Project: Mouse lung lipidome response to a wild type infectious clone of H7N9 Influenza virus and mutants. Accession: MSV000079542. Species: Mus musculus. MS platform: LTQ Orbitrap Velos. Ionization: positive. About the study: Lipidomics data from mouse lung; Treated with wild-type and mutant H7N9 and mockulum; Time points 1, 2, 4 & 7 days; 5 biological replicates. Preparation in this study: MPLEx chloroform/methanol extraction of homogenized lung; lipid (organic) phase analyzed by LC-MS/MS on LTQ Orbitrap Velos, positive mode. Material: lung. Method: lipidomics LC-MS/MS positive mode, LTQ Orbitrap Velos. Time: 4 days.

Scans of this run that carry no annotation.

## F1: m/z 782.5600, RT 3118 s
mz = { 184.0375,722.5725,723.5348,598.5775,496.4128,721.5717,764.5829,641.6470 };
intensity = { 999,215,104,30,22,22,21,20 };

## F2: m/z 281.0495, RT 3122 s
mz = { 263.2718,264.1301,165.1304,205.1319,207.1722,239.2315,262.2162,223.2452,237.2843,245.2686 };
intensity = { 999,108,101,74,73,66,66,66,58,54 };

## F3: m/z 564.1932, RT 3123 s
mz = { 546.6454,346.2025,545.7468,519.4289,547.5084,423.4088,445.3672,489.4669,307.3661,184.1461 };
intensity = { 999,522,460,375,326,223,179,179,154,152 };

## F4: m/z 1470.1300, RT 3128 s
mz = { 735.6490,734.6654,736.6484,749.6656,750.6149,748.6874,918.7511,1411.1830,919.7045,917.8016 };
intensity = { 999,614,562,155,91,85,55,52,41,28 };

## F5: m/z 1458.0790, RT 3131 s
mz = { 692.6783,766.7264,736.9731,735.7214,734.6281,749.6517,724.6104,756.5613,742.7542,723.8494 };
intensity = { 999,896,688,538,390,332,327,286,270,258 };

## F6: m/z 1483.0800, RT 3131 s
mz = { 748.6603,736.6316,747.6465,749.6724,735.6670,734.6479,746.7082,737.6525,1424.2288,767.7081 };
intensity = { 999,648,589,579,441,333,303,281,147,124 };

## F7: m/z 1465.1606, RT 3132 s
mz = { 917.6702,734.6018,731.6901,748.7045,745.7434,732.5228,918.7793,713.7147,735.5361 };
intensity = { 999,781,585,92,37,24,24,22,21 };

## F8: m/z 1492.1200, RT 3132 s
mz = { 758.6343,734.6177,757.6400,772.6434,756.6112,748.6504,1433.2449,917.7305,941.7706,698.5507 };
intensity = { 999,822,211,130,125,124,64,49,44,40 };

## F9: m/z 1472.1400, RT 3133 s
mz = { 184.0723,185.0760,186.0768,124.9993 };
intensity = { 999,218,120,40 };

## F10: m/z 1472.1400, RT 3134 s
mz = { 736.6881,737.6794,735.6716,738.6454,734.6857,750.7018,751.6959,749.6686,920.7947,1413.2003 };
intensity = { 999,693,671,297,232,151,102,89,69,62 };

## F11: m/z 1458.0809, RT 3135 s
mz = { 768.7790,718.7217,951.9393,736.7609,909.9233,706.5375,717.6730,716.6406,742.6531,782.7195 };
intensity = { 999,987,883,623,450,395,360,320,314,251 };

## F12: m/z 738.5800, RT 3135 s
mz = { 184.0724,186.0768,185.0760,187.0801,124.9992 };
intensity = { 999,488,466,128,40 };
